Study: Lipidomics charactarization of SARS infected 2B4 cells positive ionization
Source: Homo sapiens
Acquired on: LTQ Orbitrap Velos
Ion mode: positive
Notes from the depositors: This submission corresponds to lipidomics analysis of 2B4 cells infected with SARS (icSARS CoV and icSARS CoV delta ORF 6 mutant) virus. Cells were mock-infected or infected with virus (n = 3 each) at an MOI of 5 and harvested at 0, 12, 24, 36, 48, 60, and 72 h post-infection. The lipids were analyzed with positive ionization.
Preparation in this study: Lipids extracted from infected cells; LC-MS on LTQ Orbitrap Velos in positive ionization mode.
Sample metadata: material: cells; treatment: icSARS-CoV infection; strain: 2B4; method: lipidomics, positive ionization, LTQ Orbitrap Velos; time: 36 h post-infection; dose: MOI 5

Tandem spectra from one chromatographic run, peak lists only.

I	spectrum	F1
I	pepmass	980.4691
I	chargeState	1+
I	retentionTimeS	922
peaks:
mz 227.0253 intens 12
mz 325.1880 intens 5
mz 493.3399 intens 100
mz 511.3339 intens 43
mz 577.6026 intens 7
mz 737.3876 intens 7
mz 777.4031 intens 78
mz 795.4125 intens 62
mz 962.7072 intens 10
mz 963.6401 intens 16

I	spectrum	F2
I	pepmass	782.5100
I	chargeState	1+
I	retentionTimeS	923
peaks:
mz 235.0704 intens 33
mz 236.0710 intens 15
mz 279.1136 intens 15
mz 291.2050 intens 33
mz 292.2067 intens 33
mz 335.2347 intens 17
mz 336.2392 intens 18
mz 723.5494 intens 40
mz 764.5548 intens 100
mz 765.5463 intens 83

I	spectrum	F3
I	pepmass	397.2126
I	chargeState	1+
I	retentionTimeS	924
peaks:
mz 119.0745 intens 35
mz 133.0299 intens 47
mz 247.1090 intens 44
mz 263.1129 intens 62
mz 271.1522 intens 50
mz 297.1099 intens 100
mz 341.1804 intens 8
mz 361.2490 intens 12
mz 367.1832 intens 9
mz 379.2511 intens 46

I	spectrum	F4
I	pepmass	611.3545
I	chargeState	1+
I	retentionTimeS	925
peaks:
mz 216.9997 intens 21
mz 355.0741 intens 37
mz 356.0535 intens 54
mz 421.3575 intens 56
mz 499.1641 intens 39
mz 555.2565 intens 51
mz 581.4702 intens 34
mz 593.3325 intens 100
mz 594.3577 intens 82
mz 595.1582 intens 64

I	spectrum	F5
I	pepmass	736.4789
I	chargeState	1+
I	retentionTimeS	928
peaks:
mz 191.0616 intens 4
mz 235.0799 intens 17
mz 247.1855 intens 5
mz 279.1122 intens 8
mz 291.2202 intens 26
mz 323.1394 intens 4
mz 335.2470 intens 13
mz 593.3411 intens 8
mz 676.5120 intens 28
mz 719.4921 intens 100

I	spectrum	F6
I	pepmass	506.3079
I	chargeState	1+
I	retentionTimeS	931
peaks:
mz 265.1635 intens 8
mz 296.2654 intens 2
mz 325.0262 intens 2
mz 407.1866 intens 2
mz 488.4127 intens 11
mz 489.3379 intens 100

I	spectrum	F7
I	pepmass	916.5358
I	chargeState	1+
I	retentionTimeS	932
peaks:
mz 107.0257 intens 4
mz 121.0646 intens 7
mz 133.0855 intens 7
mz 147.0800 intens 7
mz 149.0957 intens 4
mz 151.0153 intens 100
mz 165.0909 intens 4
mz 195.0415 intens 5
mz 247.2050 intens 24
mz 291.2310 intens 21

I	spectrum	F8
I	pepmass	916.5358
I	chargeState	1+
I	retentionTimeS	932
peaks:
mz 247.2338 intens 16
mz 283.0605 intens 56
mz 291.1988 intens 53
mz 299.1954 intens 13
mz 317.2808 intens 9
mz 327.0646 intens 13
mz 335.2322 intens 29
mz 773.4149 intens 11
mz 898.7891 intens 11
mz 899.5973 intens 100

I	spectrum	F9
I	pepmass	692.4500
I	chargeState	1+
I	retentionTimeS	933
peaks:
mz 235.0818 intens 8
mz 279.1029 intens 3
mz 291.2125 intens 10
mz 335.2517 intens 6
mz 549.3064 intens 6
mz 631.4799 intens 4
mz 632.4858 intens 35
mz 674.5958 intens 3
mz 675.5102 intens 100
mz 676.1749 intens 4

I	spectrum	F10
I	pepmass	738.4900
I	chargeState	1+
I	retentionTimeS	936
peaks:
mz 235.0611 intens 18
mz 236.0588 intens 9
mz 291.1999 intens 19
mz 292.1890 intens 18
mz 293.1979 intens 9
mz 335.1956 intens 7
mz 336.2227 intens 11
mz 595.3511 intens 9
mz 720.5323 intens 19
mz 721.5132 intens 100

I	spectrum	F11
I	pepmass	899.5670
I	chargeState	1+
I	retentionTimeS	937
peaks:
mz 440.3190 intens 20
mz 484.4452 intens 30
mz 528.4268 intens 44
mz 572.4502 intens 44
mz 616.5040 intens 33
mz 660.5858 intens 49
mz 748.5763 intens 100
mz 764.5689 intens 24
mz 792.6621 intens 27
mz 808.5918 intens 58

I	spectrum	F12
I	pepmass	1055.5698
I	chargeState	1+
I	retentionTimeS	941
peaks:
mz 361.2762 intens 26
mz 413.2821 intens 46
mz 502.2904 intens 65
mz 554.3148 intens 100

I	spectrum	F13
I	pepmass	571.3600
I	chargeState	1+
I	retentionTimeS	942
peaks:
mz 184.0318 intens 76
mz 185.0113 intens 17
mz 553.3799 intens 100
mz 554.4171 intens 4

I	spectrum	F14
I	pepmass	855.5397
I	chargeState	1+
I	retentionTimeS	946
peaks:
mz 296.2110 intens 24
mz 471.3629 intens 24
mz 484.3983 intens 40
mz 528.4044 intens 45
mz 572.4512 intens 32
mz 616.4828 intens 34
mz 704.5370 intens 100
mz 721.4917 intens 25
mz 748.5938 intens 22
mz 764.5653 intens 56

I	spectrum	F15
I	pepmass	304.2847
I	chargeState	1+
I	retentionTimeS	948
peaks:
mz 91.0542 intens 3
mz 118.0862 intens 1
mz 122.0810 intens 10
mz 212.2370 intens 6
mz 244.1696 intens 1
mz 256.2632 intens 14
mz 286.2741 intens 1
mz 304.2807 intens 100

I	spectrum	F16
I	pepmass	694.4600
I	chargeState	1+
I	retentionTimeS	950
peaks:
mz 235.0637 intens 14
mz 236.0874 intens 9
mz 291.2032 intens 14
mz 292.1994 intens 15
mz 293.2072 intens 9
mz 335.2424 intens 7
mz 336.2410 intens 9
mz 551.3232 intens 11
mz 676.5471 intens 8
mz 677.4893 intens 100

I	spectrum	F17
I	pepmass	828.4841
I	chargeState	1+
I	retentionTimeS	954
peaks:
mz 107.0258 intens 4
mz 121.0646 intens 7
mz 133.0856 intens 5
mz 147.0801 intens 7
mz 151.0154 intens 100
mz 151.0516 intens 4
mz 165.0907 intens 7
mz 195.0414 intens 6
mz 247.2051 intens 24
mz 291.2313 intens 24

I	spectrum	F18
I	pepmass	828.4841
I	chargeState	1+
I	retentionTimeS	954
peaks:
mz 194.9599 intens 13
mz 238.9918 intens 15
mz 247.1462 intens 21
mz 283.0125 intens 69
mz 291.1795 intens 75
mz 317.1846 intens 12
mz 327.0426 intens 23
mz 335.1866 intens 41
mz 685.3340 intens 24
mz 811.4730 intens 100

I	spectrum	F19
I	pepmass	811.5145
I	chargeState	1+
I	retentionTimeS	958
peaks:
mz 296.1860 intens 37
mz 340.2248 intens 27
mz 440.3372 intens 32
mz 484.3778 intens 55
mz 515.3566 intens 27
mz 528.4431 intens 44
mz 572.4565 intens 44
mz 660.5160 intens 100
mz 677.4601 intens 25
mz 720.5342 intens 58

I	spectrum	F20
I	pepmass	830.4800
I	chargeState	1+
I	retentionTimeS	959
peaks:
mz 121.0647 intens 12
mz 133.0857 intens 12
mz 147.0801 intens 12
mz 151.0155 intens 77
mz 152.0187 intens 12
mz 153.0125 intens 100
mz 165.0908 intens 10
mz 247.2052 intens 35
mz 291.2313 intens 36
mz 292.2349 intens 10

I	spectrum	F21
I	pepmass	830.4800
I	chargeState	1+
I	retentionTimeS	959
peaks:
mz 247.1378 intens 20
mz 283.0266 intens 40
mz 285.0216 intens 50
mz 291.1768 intens 86
mz 292.1809 intens 34
mz 335.2238 intens 45
mz 336.2270 intens 20
mz 687.3252 intens 18
mz 812.4981 intens 100
mz 813.4836 intens 95

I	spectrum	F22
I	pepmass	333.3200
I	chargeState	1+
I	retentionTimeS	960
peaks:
mz 74.0852 intens 5
mz 85.1101 intens 4
mz 86.0634 intens 4
mz 122.0328 intens 100
mz 122.9286 intens 5
mz 270.2549 intens 10
mz 284.2798 intens 30
mz 285.2634 intens 5
mz 314.2861 intens 22
mz 315.2405 intens 5

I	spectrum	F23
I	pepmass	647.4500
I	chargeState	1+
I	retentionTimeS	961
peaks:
mz 191.0294 intens 8
mz 235.0666 intens 30
mz 247.1556 intens 10
mz 279.0722 intens 14
mz 291.1918 intens 48
mz 335.2062 intens 26
mz 505.2747 intens 29
mz 587.4482 intens 64
mz 630.4177 intens 100
mz 631.4336 intens 96

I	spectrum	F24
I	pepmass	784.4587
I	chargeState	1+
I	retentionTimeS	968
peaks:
mz 107.0257 intens 4
mz 121.0647 intens 15
mz 133.0857 intens 5
mz 147.0802 intens 10
mz 149.0959 intens 5
mz 151.0154 intens 100
mz 165.0908 intens 8
mz 184.0732 intens 13
mz 247.2052 intens 30
mz 291.2314 intens 17

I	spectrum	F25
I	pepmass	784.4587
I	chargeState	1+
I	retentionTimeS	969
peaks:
mz 195.0006 intens 14
mz 239.0222 intens 15
mz 247.1737 intens 23
mz 283.0519 intens 81
mz 291.2192 intens 87
mz 317.2319 intens 10
mz 327.0670 intens 26
mz 335.2194 intens 48
mz 641.3389 intens 32
mz 767.4951 intens 100

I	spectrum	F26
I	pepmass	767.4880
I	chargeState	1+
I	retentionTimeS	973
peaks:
mz 90.0185 intens 45
mz 103.0752 intens 32
mz 117.0909 intens 57
mz 131.0700 intens 36
mz 133.0856 intens 100
mz 247.2048 intens 34
mz 291.2312 intens 67
mz 440.3362 intens 34
mz 528.3889 intens 47
mz 616.4406 intens 66

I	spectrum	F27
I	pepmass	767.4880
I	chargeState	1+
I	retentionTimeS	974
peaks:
mz 296.1720 intens 44
mz 340.2251 intens 32
mz 384.2621 intens 25
mz 440.3429 intens 51
mz 471.3192 intens 38
mz 484.3837 intens 42
mz 528.4093 intens 54
mz 616.4737 intens 100
mz 633.4091 intens 24
mz 676.5123 intens 55

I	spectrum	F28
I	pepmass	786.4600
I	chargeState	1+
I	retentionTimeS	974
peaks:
mz 121.0648 intens 13
mz 133.0858 intens 4
mz 147.0803 intens 8
mz 151.0155 intens 30
mz 152.0187 intens 4
mz 153.0125 intens 64
mz 165.0914 intens 5
mz 184.0731 intens 100
mz 247.2053 intens 22
mz 291.2317 intens 13

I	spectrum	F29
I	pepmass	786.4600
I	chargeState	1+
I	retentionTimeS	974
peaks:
mz 183.9860 intens 65
mz 247.2319 intens 20
mz 283.0263 intens 21
mz 285.0190 intens 58
mz 291.1897 intens 83
mz 329.1353 intens 20
mz 335.1992 intens 38
mz 643.3051 intens 24
mz 768.4127 intens 44
mz 769.4666 intens 100

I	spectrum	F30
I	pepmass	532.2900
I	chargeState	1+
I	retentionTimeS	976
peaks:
mz 359.2059 intens 6
mz 360.2058 intens 10
mz 389.2956 intens 28
mz 390.2850 intens 67
mz 391.2886 intens 100
mz 485.4155 intens 3
mz 486.3685 intens 37
mz 487.3563 intens 10
mz 514.3596 intens 4
mz 515.3610 intens 3

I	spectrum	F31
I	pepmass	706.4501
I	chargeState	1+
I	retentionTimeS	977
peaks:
mz 184.0134 intens 32
mz 249.0571 intens 5
mz 291.1914 intens 8
mz 335.2267 intens 5
mz 615.3723 intens 6
mz 617.4301 intens 9
mz 653.4133 intens 6
mz 671.4506 intens 56
mz 688.4600 intens 10
mz 689.4511 intens 100

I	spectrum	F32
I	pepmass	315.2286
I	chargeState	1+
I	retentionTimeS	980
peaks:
mz 117.0610 intens 100
mz 121.0319 intens 9
mz 133.0688 intens 31
mz 165.0639 intens 32
mz 177.0699 intens 9
mz 193.0945 intens 16
mz 209.0674 intens 46
mz 227.1057 intens 9
mz 245.1063 intens 13
mz 297.1817 intens 23

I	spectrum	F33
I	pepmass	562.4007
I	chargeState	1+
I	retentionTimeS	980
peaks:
mz 103.0388 intens 60
mz 104.0420 intens 14
mz 121.0644 intens 23
mz 133.0857 intens 37
mz 165.0908 intens 22
mz 306.2501 intens 15
mz 341.3043 intens 19
mz 443.2521 intens 17
mz 461.2631 intens 100
mz 562.3963 intens 40

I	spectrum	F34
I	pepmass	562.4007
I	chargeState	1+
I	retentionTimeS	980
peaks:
mz 418.1825 intens 3
mz 419.1815 intens 5
mz 443.2514 intens 7
mz 461.2460 intens 14
mz 527.3110 intens 2
mz 544.3199 intens 11
mz 545.3860 intens 100

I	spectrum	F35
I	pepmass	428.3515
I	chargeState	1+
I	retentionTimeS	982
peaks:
mz 210.1913 intens 6
mz 243.0854 intens 17
mz 271.1180 intens 4
mz 299.1603 intens 72
mz 355.0447 intens 100
mz 382.2518 intens 11
mz 397.2779 intens 12
mz 410.3287 intens 27
mz 411.2612 intens 24
mz 419.7640 intens 6

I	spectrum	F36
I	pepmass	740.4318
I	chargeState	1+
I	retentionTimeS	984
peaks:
mz 150.9563 intens 14
mz 194.9812 intens 13
mz 239.0051 intens 11
mz 247.1609 intens 16
mz 283.0493 intens 66
mz 291.1909 intens 76
mz 327.0864 intens 23
mz 335.2288 intens 46
mz 597.2821 intens 37
mz 723.4377 intens 100

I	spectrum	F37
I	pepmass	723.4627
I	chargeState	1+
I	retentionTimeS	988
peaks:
mz 296.1774 intens 46
mz 340.2152 intens 38
mz 427.2680 intens 26
mz 440.3344 intens 48
mz 471.3128 intens 36
mz 484.3913 intens 50
mz 515.3951 intens 30
mz 572.4429 intens 100
mz 632.4873 intens 46
mz 706.4904 intens 28

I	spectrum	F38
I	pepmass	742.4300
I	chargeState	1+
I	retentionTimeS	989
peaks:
mz 153.0143 intens 14
mz 196.9092 intens 10
mz 241.1116 intens 12
mz 247.1697 intens 18
mz 285.0313 intens 58
mz 291.2028 intens 63
mz 329.0818 intens 18
mz 335.2295 intens 30
mz 599.2953 intens 32
mz 725.4390 intens 100

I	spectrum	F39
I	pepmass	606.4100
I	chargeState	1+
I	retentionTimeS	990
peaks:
mz 235.1822 intens 13
mz 291.2071 intens 9
mz 292.1783 intens 12
mz 293.2083 intens 10
mz 409.2211 intens 37
mz 462.3394 intens 16
mz 463.2546 intens 20
mz 571.2774 intens 13
mz 588.4120 intens 14
mz 589.4289 intens 100

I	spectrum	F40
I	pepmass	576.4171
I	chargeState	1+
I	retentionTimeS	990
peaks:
mz 102.1276 intens 70
mz 120.9655 intens 30
mz 324.3174 intens 23
mz 413.2694 intens 43
mz 417.3602 intens 24
mz 435.2494 intens 100
mz 461.2651 intens 70
mz 513.3678 intens 28
mz 538.2734 intens 35
mz 558.3207 intens 24

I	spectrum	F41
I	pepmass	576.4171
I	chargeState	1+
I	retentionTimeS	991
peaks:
mz 288.2595 intens 22
mz 435.2632 intens 16
mz 461.3368 intens 29
mz 520.2731 intens 30
mz 530.3690 intens 16
mz 531.4661 intens 37
mz 533.2572 intens 93
mz 558.3413 intens 87
mz 559.3412 intens 61
mz 576.4199 intens 100

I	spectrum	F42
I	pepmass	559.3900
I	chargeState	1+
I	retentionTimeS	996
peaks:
mz 121.0646 intens 31
mz 133.0857 intens 100
mz 165.0907 intens 67
mz 177.1113 intens 25
mz 209.1173 intens 29
mz 261.2203 intens 28
mz 305.2464 intens 57
mz 359.2054 intens 77
mz 416.2871 intens 22
mz 418.2922 intens 70

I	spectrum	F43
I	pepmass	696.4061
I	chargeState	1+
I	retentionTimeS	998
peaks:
mz 150.9341 intens 34
mz 194.9613 intens 14
mz 239.0347 intens 14
mz 247.1700 intens 17
mz 283.0286 intens 67
mz 291.1798 intens 78
mz 327.0346 intens 25
mz 335.2110 intens 41
mz 553.2455 intens 71
mz 679.4025 intens 100

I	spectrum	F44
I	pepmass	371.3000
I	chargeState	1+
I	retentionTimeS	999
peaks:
mz 91.0571 intens 17
mz 165.0907 intens 13
mz 166.0934 intens 11
mz 228.1310 intens 15
mz 259.0961 intens 10
mz 285.0094 intens 100
mz 315.1580 intens 20
mz 315.1947 intens 25
mz 353.2474 intens 14
mz 355.0692 intens 48

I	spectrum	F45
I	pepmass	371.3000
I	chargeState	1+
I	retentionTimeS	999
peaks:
mz 227.1084 intens 39
mz 228.1064 intens 49
mz 314.1796 intens 3
mz 315.1608 intens 8
mz 353.4243 intens 17
mz 354.2729 intens 100
mz 355.0751 intens 75

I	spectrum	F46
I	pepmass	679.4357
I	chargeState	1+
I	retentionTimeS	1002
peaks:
mz 296.1831 intens 61
mz 340.2085 intens 33
mz 427.3100 intens 30
mz 440.3375 intens 60
mz 471.3231 intens 43
mz 515.3483 intens 38
mz 528.3991 intens 100
mz 531.3442 intens 31
mz 588.4487 intens 41
mz 662.4783 intens 71

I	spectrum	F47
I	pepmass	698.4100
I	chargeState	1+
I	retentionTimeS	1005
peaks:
mz 109.0228 intens 3
mz 121.0647 intens 25
mz 147.0802 intens 13
mz 149.0953 intens 4
mz 151.0153 intens 23
mz 152.0190 intens 5
mz 153.0125 intens 100
mz 165.0909 intens 12
mz 247.2053 intens 34
mz 291.2310 intens 14

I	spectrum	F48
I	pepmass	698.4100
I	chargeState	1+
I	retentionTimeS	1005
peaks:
mz 152.9627 intens 29
mz 241.0274 intens 9
mz 247.1787 intens 13
mz 285.0620 intens 45
mz 291.1913 intens 62
mz 317.2306 intens 9
mz 329.1170 intens 18
mz 335.2523 intens 31
mz 555.2604 intens 46
mz 681.4263 intens 100

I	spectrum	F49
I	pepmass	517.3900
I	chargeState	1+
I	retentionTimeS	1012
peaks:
mz 103.0389 intens 100
mz 104.0421 intens 15
mz 121.0646 intens 17
mz 165.0910 intens 15
mz 209.1169 intens 8
mz 247.2045 intens 7
mz 248.2085 intens 7
mz 292.2350 intens 12
mz 365.2656 intens 22
mz 447.3420 intens 7

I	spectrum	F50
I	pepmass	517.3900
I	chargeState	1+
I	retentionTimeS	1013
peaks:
mz 373.1779 intens 16
mz 374.1800 intens 9
mz 461.2700 intens 4
mz 499.4287 intens 27
mz 500.3692 intens 100
mz 500.9848 intens 4

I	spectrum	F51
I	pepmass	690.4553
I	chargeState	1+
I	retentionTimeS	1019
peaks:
mz 183.9913 intens 37
mz 305.3058 intens 10
mz 549.4824 intens 17
mz 561.3789 intens 11
mz 587.4387 intens 44
mz 599.4525 intens 21
mz 617.4877 intens 33
mz 655.3511 intens 30
mz 672.4221 intens 100
mz 673.5070 intens 72

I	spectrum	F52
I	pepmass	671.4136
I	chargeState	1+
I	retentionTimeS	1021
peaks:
mz 219.1743 intens 54
mz 221.1174 intens 34
mz 237.1119 intens 43
mz 594.9343 intens 59
mz 615.3496 intens 33
mz 633.3390 intens 80
mz 635.3460 intens 29
mz 654.9028 intens 100
mz 655.9025 intens 63
mz 671.4186 intens 61

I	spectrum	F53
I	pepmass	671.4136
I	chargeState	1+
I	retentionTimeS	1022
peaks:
mz 259.1179 intens 25
mz 323.2024 intens 5
mz 379.2802 intens 13
mz 597.3726 intens 6
mz 615.3665 intens 60
mz 633.3939 intens 30
mz 635.4221 intens 23
mz 641.4481 intens 5
mz 653.4744 intens 100
mz 654.4453 intens 10

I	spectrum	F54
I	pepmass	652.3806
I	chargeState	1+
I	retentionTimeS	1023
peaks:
mz 150.9590 intens 43
mz 165.0315 intens 11
mz 209.0825 intens 15
mz 247.1801 intens 11
mz 283.0578 intens 54
mz 291.1996 intens 57
mz 327.0807 intens 21
mz 335.2400 intens 39
mz 509.2260 intens 100
mz 635.4025 intens 86

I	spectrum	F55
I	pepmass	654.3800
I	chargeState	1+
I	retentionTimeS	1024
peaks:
mz 121.0647 intens 22
mz 151.0155 intens 67
mz 152.0187 intens 15
mz 153.0125 intens 100
mz 165.0908 intens 24
mz 233.1533 intens 49
mz 234.1569 intens 12
mz 247.2052 intens 27
mz 259.1690 intens 26
mz 291.2315 intens 35

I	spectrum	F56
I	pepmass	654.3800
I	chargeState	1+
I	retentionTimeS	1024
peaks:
mz 152.9374 intens 33
mz 285.0357 intens 43
mz 291.1822 intens 61
mz 335.2149 intens 41
mz 510.2285 intens 45
mz 511.2274 intens 100
mz 597.3582 intens 50
mz 598.3549 intens 31
mz 636.3572 intens 60
mz 637.3644 intens 86

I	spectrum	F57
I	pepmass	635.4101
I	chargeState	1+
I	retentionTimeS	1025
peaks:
mz 296.1597 intens 50
mz 340.2024 intens 45
mz 396.2957 intens 30
mz 427.3099 intens 31
mz 441.3418 intens 36
mz 471.3245 intens 64
mz 484.3661 intens 100
mz 559.3651 intens 30
mz 617.4189 intens 44
mz 618.4302 intens 54

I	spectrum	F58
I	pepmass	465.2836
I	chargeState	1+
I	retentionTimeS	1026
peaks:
mz 193.0889 intens 4
mz 237.1064 intens 6
mz 255.1472 intens 4
mz 353.2169 intens 17
mz 363.1933 intens 4
mz 391.2616 intens 13
mz 409.2339 intens 7
mz 419.2915 intens 6
mz 437.2798 intens 100
mz 447.3052 intens 18

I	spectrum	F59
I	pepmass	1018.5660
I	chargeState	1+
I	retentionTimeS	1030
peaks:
mz 209.1784 intens 2
mz 265.1434 intens 8
mz 493.2902 intens 37
mz 549.3288 intens 39
mz 609.4268 intens 4
mz 777.4409 intens 100
mz 793.5202 intens 5
mz 833.4988 intens 60
mz 1000.4897 intens 5
mz 1001.5767 intens 22

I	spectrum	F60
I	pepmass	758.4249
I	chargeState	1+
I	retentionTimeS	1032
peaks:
mz 184.0128 intens 35
mz 289.1425 intens 6
mz 392.3567 intens 3
mz 493.2706 intens 100
mz 529.3582 intens 5
mz 573.3530 intens 13
mz 617.6304 intens 4
mz 723.5513 intens 4
mz 740.6423 intens 13
mz 741.4514 intens 88

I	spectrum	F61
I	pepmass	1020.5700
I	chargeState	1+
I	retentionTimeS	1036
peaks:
mz 493.3275 intens 22
mz 494.2814 intens 30
mz 549.4370 intens 13
mz 550.3450 intens 27
mz 551.3700 intens 16
mz 778.4827 intens 44
mz 779.4362 intens 100
mz 834.5017 intens 27
mz 835.5314 intens 67
mz 1003.6147 intens 32

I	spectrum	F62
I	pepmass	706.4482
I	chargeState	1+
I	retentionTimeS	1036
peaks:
mz 184.0264 intens 24
mz 235.0384 intens 6
mz 305.2404 intens 7
mz 349.3138 intens 6
mz 633.4039 intens 10
mz 637.4940 intens 9
mz 655.4219 intens 7
mz 671.4350 intens 21
mz 688.5112 intens 12
mz 689.4575 intens 100

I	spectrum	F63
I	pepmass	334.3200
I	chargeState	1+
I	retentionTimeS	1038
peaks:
mz 74.1064 intens 3
mz 122.0539 intens 36
mz 123.0523 intens 13
mz 284.3201 intens 7
mz 285.3090 intens 100
mz 286.3060 intens 4
mz 289.3017 intens 2
mz 297.2878 intens 3
mz 315.3172 intens 56
mz 316.3240 intens 2

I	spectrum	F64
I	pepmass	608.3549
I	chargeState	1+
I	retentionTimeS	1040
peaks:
mz 150.9499 intens 22
mz 165.0400 intens 9
mz 209.0553 intens 10
mz 283.0446 intens 29
mz 291.1986 intens 29
mz 327.0615 intens 7
mz 335.2398 intens 13
mz 465.1724 intens 100
mz 552.3615 intens 8
mz 591.3322 intens 43

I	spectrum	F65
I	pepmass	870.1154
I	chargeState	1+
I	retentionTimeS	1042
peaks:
mz 339.9947 intens 18
mz 496.0834 intens 100
mz 514.0733 intens 8
mz 851.6144 intens 3
mz 853.1957 intens 25

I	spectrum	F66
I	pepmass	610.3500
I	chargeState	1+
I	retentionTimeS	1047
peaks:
mz 109.0229 intens 4
mz 121.0647 intens 38
mz 147.0801 intens 11
mz 151.0154 intens 21
mz 152.0188 intens 5
mz 153.0125 intens 100
mz 165.0910 intens 19
mz 197.0390 intens 4
mz 247.2052 intens 27
mz 291.2314 intens 18

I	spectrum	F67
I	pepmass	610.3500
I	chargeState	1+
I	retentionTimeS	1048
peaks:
mz 152.9622 intens 22
mz 165.0271 intens 10
mz 209.0645 intens 10
mz 285.0600 intens 30
mz 291.2007 intens 30
mz 335.2209 intens 13
mz 466.2277 intens 18
mz 467.2099 intens 100
mz 592.3986 intens 12
mz 593.3469 intens 47

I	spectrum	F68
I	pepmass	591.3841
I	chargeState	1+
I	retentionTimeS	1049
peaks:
mz 239.1208 intens 20
mz 296.1790 intens 51
mz 334.1572 intens 18
mz 383.2964 intens 18
mz 427.3011 intens 48
mz 440.3505 intens 100
mz 485.3675 intens 26
mz 515.3432 intens 46
mz 528.3541 intens 24
mz 574.4084 intens 39

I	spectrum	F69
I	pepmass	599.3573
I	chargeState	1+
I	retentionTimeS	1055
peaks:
mz 221.0619 intens 17
mz 305.1692 intens 3
mz 313.2555 intens 3
mz 323.1779 intens 5
mz 347.2043 intens 6
mz 395.2514 intens 10
mz 437.2466 intens 37
mz 543.3026 intens 100
mz 581.2870 intens 11
mz 582.3792 intens 6

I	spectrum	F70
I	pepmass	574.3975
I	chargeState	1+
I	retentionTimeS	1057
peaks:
mz 165.0679 intens 7
mz 184.0475 intens 7
mz 235.0975 intens 7
mz 249.0914 intens 12
mz 291.2073 intens 27
mz 335.2354 intens 13
mz 417.1991 intens 16
mz 431.2352 intens 57
mz 556.4275 intens 7
mz 557.4033 intens 100

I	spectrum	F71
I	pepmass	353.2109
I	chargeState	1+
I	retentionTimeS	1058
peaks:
mz 241.0846 intens 10
mz 269.1367 intens 13
mz 283.1173 intens 7
mz 297.1241 intens 100
mz 315.2224 intens 6
mz 317.2463 intens 7
mz 325.2176 intens 8
mz 334.2914 intens 6
mz 335.2671 intens 70
mz 336.2812 intens 23

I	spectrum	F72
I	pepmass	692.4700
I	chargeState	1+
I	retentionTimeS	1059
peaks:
mz 184.0131 intens 78
mz 545.3364 intens 10
mz 563.3093 intens 36
mz 578.3630 intens 11
mz 601.3939 intens 46
mz 618.4308 intens 16
mz 619.3827 intens 100
mz 657.3937 intens 40
mz 674.4494 intens 25
mz 675.4463 intens 83

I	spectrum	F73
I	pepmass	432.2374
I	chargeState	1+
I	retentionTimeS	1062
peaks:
mz 129.0576 intens 10
mz 288.2932 intens 8
mz 299.3052 intens 7
mz 317.3147 intens 9
mz 361.3232 intens 18
mz 362.3295 intens 7
mz 376.2947 intens 15
mz 413.3994 intens 17
mz 414.2841 intens 53
mz 415.2534 intens 100

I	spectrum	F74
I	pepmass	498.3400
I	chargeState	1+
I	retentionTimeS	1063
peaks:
mz 104.1069 intens 46
mz 105.1103 intens 15
mz 183.0648 intens 8
mz 184.0731 intens 100
mz 185.0769 intens 39
mz 186.0773 intens 29
mz 239.1280 intens 7
mz 441.2153 intens 19
mz 442.2194 intens 55
mz 480.3346 intens 9

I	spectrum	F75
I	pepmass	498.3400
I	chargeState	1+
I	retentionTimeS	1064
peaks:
mz 104.0806 intens 8
mz 105.0751 intens 3
mz 184.0150 intens 38
mz 185.0229 intens 14
mz 186.0353 intens 5
mz 441.2320 intens 13
mz 442.2335 intens 6
mz 478.4034 intens 5
mz 479.3618 intens 100
mz 480.3444 intens 92

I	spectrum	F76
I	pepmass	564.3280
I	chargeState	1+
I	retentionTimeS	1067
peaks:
mz 150.9676 intens 14
mz 165.0538 intens 4
mz 209.0758 intens 8
mz 239.0291 intens 3
mz 283.0517 intens 10
mz 291.2144 intens 6
mz 327.0797 intens 3
mz 335.2551 intens 5
mz 421.1641 intens 100
mz 547.3391 intens 24

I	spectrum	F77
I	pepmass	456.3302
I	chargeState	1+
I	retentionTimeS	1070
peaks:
mz 227.0796 intens 50
mz 288.2681 intens 73
mz 313.1366 intens 92
mz 353.2547 intens 29
mz 377.2525 intens 30
mz 382.2149 intens 38
mz 385.3108 intens 98
mz 386.3103 intens 57
mz 438.2311 intens 32
mz 439.2929 intens 100

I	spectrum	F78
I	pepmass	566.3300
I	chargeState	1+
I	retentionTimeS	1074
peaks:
mz 121.0647 intens 34
mz 147.0803 intens 6
mz 151.0154 intens 14
mz 152.0189 intens 4
mz 153.0125 intens 100
mz 165.0909 intens 24
mz 197.0386 intens 4
mz 209.1167 intens 8
mz 247.2052 intens 17
mz 291.2314 intens 15

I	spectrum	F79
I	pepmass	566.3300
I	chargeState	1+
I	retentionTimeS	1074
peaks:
mz 152.9575 intens 13
mz 165.0221 intens 3
mz 209.0566 intens 9
mz 285.0437 intens 10
mz 291.1917 intens 5
mz 329.0934 intens 3
mz 335.2292 intens 5
mz 422.1843 intens 7
mz 423.1543 intens 100
mz 549.3055 intens 24

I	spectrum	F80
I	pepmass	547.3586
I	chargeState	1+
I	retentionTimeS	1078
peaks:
mz 378.2437 intens 30
mz 383.2556 intens 31
mz 396.3152 intens 48
mz 399.2557 intens 14
mz 413.2714 intens 19
mz 424.3122 intens 19
mz 441.3537 intens 82
mz 471.3214 intens 100
mz 484.3212 intens 34
mz 530.3694 intens 26

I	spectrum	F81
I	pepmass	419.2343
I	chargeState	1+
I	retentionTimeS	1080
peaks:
mz 345.2390 intens 13
mz 363.1947 intens 100
mz 387.2639 intens 18
mz 401.2983 intens 6

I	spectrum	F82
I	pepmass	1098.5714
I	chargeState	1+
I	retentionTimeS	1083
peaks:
mz 419.2158 intens 12
mz 569.5371 intens 17
mz 703.4839 intens 100
mz 813.4102 intens 7
mz 853.5486 intens 11
mz 987.5693 intens 71
mz 998.6998 intens 6
mz 1045.9895 intens 6
mz 1080.5708 intens 28
mz 1081.8672 intens 12

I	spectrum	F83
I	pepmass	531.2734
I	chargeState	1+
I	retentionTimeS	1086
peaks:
mz 119.0554 intens 11
mz 235.1176 intens 20
mz 307.0829 intens 20
mz 387.2092 intens 29
mz 389.3128 intens 100
mz 390.2806 intens 80
mz 397.2062 intens 16
mz 411.1836 intens 30
mz 513.3630 intens 46
mz 514.3599 intens 15

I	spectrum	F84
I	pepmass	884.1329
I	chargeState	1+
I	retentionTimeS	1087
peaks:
mz 339.9829 intens 14
mz 510.1056 intens 100
mz 510.7339 intens 3
mz 528.0828 intens 11
mz 867.0241 intens 11

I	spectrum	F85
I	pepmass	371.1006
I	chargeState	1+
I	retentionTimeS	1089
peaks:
mz 91.0574 intens 12
mz 266.9972 intens 4
mz 268.9781 intens 6
mz 285.0091 intens 100
mz 287.1637 intens 27
mz 299.0609 intens 5
mz 315.1586 intens 87
mz 343.2268 intens 5
mz 353.2476 intens 5
mz 355.0693 intens 39

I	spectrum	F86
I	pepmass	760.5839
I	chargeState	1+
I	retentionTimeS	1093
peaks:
mz 184.0438 intens 100
mz 547.3655 intens 13
mz 575.5788 intens 4
mz 742.5184 intens 4
mz 743.5554 intens 16

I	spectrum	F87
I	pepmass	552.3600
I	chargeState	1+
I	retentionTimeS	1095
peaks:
mz 120.9661 intens 20
mz 164.0082 intens 24
mz 184.0733 intens 100
mz 185.0769 intens 36
mz 186.0777 intens 23
mz 389.3047 intens 31
mz 411.2864 intens 17
mz 509.2633 intens 21

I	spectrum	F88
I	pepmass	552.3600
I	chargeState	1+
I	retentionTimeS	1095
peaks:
mz 163.9688 intens 5
mz 184.0306 intens 53
mz 185.0235 intens 23
mz 186.0100 intens 14
mz 411.3201 intens 8
mz 429.3138 intens 6
mz 496.2841 intens 5
mz 509.2857 intens 100
mz 534.2980 intens 9

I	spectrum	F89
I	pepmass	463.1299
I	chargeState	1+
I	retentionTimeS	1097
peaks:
mz 197.0208 intens 26
mz 351.2047 intens 31
mz 353.2028 intens 40
mz 375.2869 intens 9
mz 389.1790 intens 100
mz 403.3174 intens 9
mz 407.2192 intens 11
mz 417.3276 intens 9
mz 431.3129 intens 9
mz 435.3250 intens 29

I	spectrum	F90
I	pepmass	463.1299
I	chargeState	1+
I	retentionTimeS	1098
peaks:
mz 197.0004 intens 18
mz 389.1507 intens 100
mz 407.2225 intens 44
mz 417.2749 intens 25
mz 420.3405 intens 12
mz 427.3342 intens 19
mz 431.3026 intens 20
mz 435.3782 intens 23
mz 445.3045 intens 58
mz 446.2625 intens 16

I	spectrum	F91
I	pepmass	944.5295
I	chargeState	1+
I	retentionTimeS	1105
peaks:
mz 549.3780 intens 32
mz 684.6987 intens 11
mz 694.3116 intens 9
mz 703.5486 intens 17
mz 793.6769 intens 20
mz 833.4884 intens 20
mz 908.6597 intens 15
mz 909.5977 intens 11
mz 926.4797 intens 100
mz 927.6120 intens 40

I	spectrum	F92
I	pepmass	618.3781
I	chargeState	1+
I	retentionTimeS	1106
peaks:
mz 249.1208 intens 9
mz 291.1926 intens 19
mz 335.2295 intens 10
mz 461.2615 intens 8
mz 475.2833 intens 18
mz 529.4079 intens 10
mz 545.2850 intens 8
mz 583.3680 intens 10
mz 600.3847 intens 40
mz 601.4144 intens 100

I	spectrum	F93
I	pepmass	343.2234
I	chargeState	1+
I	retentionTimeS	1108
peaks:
mz 240.1947 intens 10
mz 287.1361 intens 47
mz 297.2409 intens 9
mz 301.2291 intens 11
mz 307.2191 intens 21
mz 315.2098 intens 70
mz 324.2494 intens 10
mz 325.2286 intens 100
mz 326.9927 intens 13
mz 343.2185 intens 25

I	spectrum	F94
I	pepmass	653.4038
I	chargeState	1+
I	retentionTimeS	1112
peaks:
mz 184.0658 intens 20
mz 259.1118 intens 35
mz 335.0968 intens 54
mz 377.2425 intens 22
mz 391.1526 intens 73
mz 493.3161 intens 20
mz 529.3986 intens 18
mz 597.3257 intens 95
mz 635.4238 intens 100
mz 636.3521 intens 45

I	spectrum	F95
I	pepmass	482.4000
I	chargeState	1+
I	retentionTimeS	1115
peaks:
mz 103.0390 intens 11
mz 133.0858 intens 100
mz 177.1120 intens 24
mz 195.1226 intens 7
mz 239.1486 intens 7
mz 283.1751 intens 32
mz 341.2948 intens 4
mz 381.2163 intens 9
mz 445.3278 intens 6
mz 446.3322 intens 4

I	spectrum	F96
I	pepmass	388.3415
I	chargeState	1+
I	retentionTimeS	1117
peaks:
mz 101.0285 intens 5
mz 129.0196 intens 100
mz 229.0483 intens 6
mz 230.0637 intens 11
mz 286.1285 intens 6
mz 315.1868 intens 8
mz 332.1594 intens 5
mz 352.2523 intens 4
mz 370.2391 intens 12
mz 371.1797 intens 8

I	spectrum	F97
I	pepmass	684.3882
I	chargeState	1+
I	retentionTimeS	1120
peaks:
mz 184.0276 intens 11
mz 355.1115 intens 2
mz 419.2619 intens 6
mz 429.1738 intens 9
mz 493.3307 intens 3
mz 573.3369 intens 23
mz 628.4470 intens 2
mz 666.4878 intens 12
mz 667.4191 intens 100

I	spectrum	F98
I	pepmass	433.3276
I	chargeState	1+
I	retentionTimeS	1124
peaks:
mz 333.2122 intens 100
mz 333.8326 intens 4
mz 345.2375 intens 15
mz 363.2397 intens 73
mz 377.1855 intens 5
mz 401.2180 intens 7
mz 403.3270 intens 15
mz 415.3100 intens 27
mz 416.2212 intens 3
mz 424.7737 intens 3

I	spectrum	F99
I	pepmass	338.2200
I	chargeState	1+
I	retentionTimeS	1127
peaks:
mz 174.0877 intens 14
mz 281.1436 intens 74
mz 282.1376 intens 100
mz 282.8622 intens 6
mz 302.2772 intens 16
mz 303.2812 intens 10
mz 319.3109 intens 13
mz 320.2905 intens 49
mz 321.2961 intens 30
mz 323.2012 intens 80

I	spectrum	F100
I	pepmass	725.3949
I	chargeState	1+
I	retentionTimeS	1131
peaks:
mz 333.3167 intens 24
mz 339.9940 intens 20
mz 351.3211 intens 100
mz 362.3134 intens 10
mz 364.2068 intens 31
mz 365.2820 intens 28
mz 627.6234 intens 27
mz 666.5519 intens 24
mz 707.6278 intens 51
mz 708.4105 intens 50

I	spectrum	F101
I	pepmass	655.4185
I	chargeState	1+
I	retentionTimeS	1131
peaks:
mz 184.0731 intens 100
mz 185.0769 intens 11
mz 219.1740 intens 17
mz 259.1691 intens 13
mz 298.3099 intens 34
mz 324.3074 intens 13
mz 340.3020 intens 6
mz 580.8800 intens 9
mz 596.9152 intens 21
mz 637.9786 intens 22

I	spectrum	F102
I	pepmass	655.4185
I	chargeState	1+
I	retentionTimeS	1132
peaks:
mz 183.9952 intens 17
mz 259.1052 intens 16
mz 298.2450 intens 12
mz 519.2766 intens 7
mz 581.4426 intens 8
mz 599.3475 intens 42
mz 625.2781 intens 4
mz 636.7530 intens 5
mz 637.4837 intens 100
mz 638.4301 intens 8

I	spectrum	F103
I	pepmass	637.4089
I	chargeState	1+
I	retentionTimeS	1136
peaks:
mz 188.0350 intens 3
mz 203.0597 intens 9
mz 259.1421 intens 100
mz 581.3564 intens 18

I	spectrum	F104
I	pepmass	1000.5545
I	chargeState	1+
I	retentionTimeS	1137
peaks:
mz 265.1149 intens 9
mz 475.2416 intens 18
mz 549.3447 intens 100
mz 569.3675 intens 10
mz 741.4103 intens 59
mz 759.4292 intens 54
mz 793.5881 intens 12
mz 833.4758 intens 48
mz 965.4711 intens 40
mz 982.6528 intens 7

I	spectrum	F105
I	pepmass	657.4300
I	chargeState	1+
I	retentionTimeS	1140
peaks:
mz 260.1445 intens 6
mz 298.2195 intens 6
mz 299.2108 intens 11
mz 341.2445 intens 10
mz 583.3629 intens 7
mz 601.3433 intens 15
mz 611.4413 intens 9
mz 627.4233 intens 13
mz 639.3418 intens 100
mz 640.2189 intens 26

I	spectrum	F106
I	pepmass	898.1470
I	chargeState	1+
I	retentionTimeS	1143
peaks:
mz 93.0695 intens 3
mz 121.1010 intens 13
mz 139.1114 intens 15
mz 149.0958 intens 3
mz 177.0908 intens 5
mz 340.0043 intens 100
mz 542.1266 intens 5

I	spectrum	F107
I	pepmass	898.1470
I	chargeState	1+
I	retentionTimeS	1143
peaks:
mz 339.9623 intens 13
mz 496.0939 intens 2
mz 524.1123 intens 100
mz 542.0743 intens 12
mz 880.9684 intens 9

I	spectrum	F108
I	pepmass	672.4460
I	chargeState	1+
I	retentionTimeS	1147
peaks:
mz 133.0857 intens 100
mz 177.1116 intens 17
mz 184.0730 intens 18
mz 489.3544 intens 24
mz 594.9355 intens 37
mz 595.9355 intens 13
mz 596.9379 intens 6
mz 654.0141 intens 7
mz 655.9028 intens 26
mz 656.8990 intens 21

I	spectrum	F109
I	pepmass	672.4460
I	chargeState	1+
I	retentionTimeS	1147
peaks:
mz 221.0491 intens 2
mz 309.1396 intens 2
mz 329.3481 intens 2
mz 459.2671 intens 31
mz 611.6214 intens 2
mz 613.2984 intens 14
mz 616.3333 intens 3
mz 637.4074 intens 3
mz 654.2036 intens 13
mz 655.5026 intens 100

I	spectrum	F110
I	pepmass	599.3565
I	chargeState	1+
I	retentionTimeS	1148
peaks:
mz 259.1220 intens 23
mz 313.2126 intens 44
mz 339.2544 intens 17
mz 470.2756 intens 10
mz 543.2219 intens 44
mz 563.3024 intens 15
mz 580.7600 intens 13
mz 581.3721 intens 100
mz 582.2352 intens 98
mz 590.7161 intens 8

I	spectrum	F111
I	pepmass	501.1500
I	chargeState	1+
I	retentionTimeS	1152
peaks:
mz 233.1505 intens 30
mz 279.1924 intens 8
mz 303.2289 intens 42
mz 304.2843 intens 7
mz 315.2288 intens 13
mz 349.2704 intens 86
mz 382.2368 intens 6
mz 385.3066 intens 14
mz 431.3484 intens 100
mz 465.2728 intens 5

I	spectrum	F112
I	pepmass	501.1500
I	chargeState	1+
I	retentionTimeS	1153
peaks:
mz 288.2544 intens 5
mz 304.2402 intens 10
mz 349.2494 intens 11
mz 397.2757 intens 4
mz 431.3315 intens 100
mz 445.2206 intens 10
mz 465.2817 intens 7
mz 482.3797 intens 7
mz 483.4339 intens 23
mz 484.2026 intens 32

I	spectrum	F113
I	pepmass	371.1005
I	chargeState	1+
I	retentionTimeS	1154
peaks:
mz 91.0573 intens 12
mz 226.2523 intens 12
mz 285.0093 intens 100
mz 300.2322 intens 16
mz 315.1584 intens 39
mz 315.1898 intens 12
mz 325.2184 intens 9
mz 343.2269 intens 8
mz 353.2470 intens 18
mz 355.0694 intens 37

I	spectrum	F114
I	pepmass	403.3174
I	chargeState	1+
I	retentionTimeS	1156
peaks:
mz 143.0375 intens 4
mz 251.1316 intens 29
mz 303.2128 intens 9
mz 315.2136 intens 39
mz 321.2550 intens 4
mz 329.2039 intens 3
mz 333.2241 intens 100
mz 343.1760 intens 5
mz 347.1640 intens 13
mz 385.2639 intens 20

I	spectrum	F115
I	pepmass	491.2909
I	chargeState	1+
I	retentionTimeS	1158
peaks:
mz 183.0524 intens 11
mz 193.1502 intens 18
mz 221.1197 intens 38
mz 239.1243 intens 24
mz 417.2120 intens 30
mz 421.2624 intens 5
mz 435.2350 intens 100
mz 447.3063 intens 14
mz 455.2931 intens 19
mz 473.2835 intens 68

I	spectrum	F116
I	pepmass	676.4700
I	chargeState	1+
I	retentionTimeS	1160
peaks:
mz 119.0853 intens 30
mz 120.0888 intens 7
mz 133.0645 intens 5
mz 184.0730 intens 100
mz 676.4622 intens 3

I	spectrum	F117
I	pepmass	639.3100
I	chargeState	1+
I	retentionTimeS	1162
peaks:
mz 219.1740 intens 70
mz 393.0852 intens 11
mz 394.0887 intens 13
mz 525.1784 intens 12
mz 526.1828 intens 46
mz 527.1855 intens 43
mz 527.3002 intens 11
mz 582.2455 intens 70
mz 583.2482 intens 100
mz 583.3611 intens 22

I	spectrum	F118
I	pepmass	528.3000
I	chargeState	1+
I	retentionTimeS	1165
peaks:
mz 149.0595 intens 21
mz 159.0804 intens 5
mz 163.1117 intens 100
mz 164.1150 intens 13
mz 205.1221 intens 8
mz 365.1954 intens 26
mz 366.1987 intens 6
mz 471.1223 intens 4
mz 471.2374 intens 11
mz 528.3036 intens 39
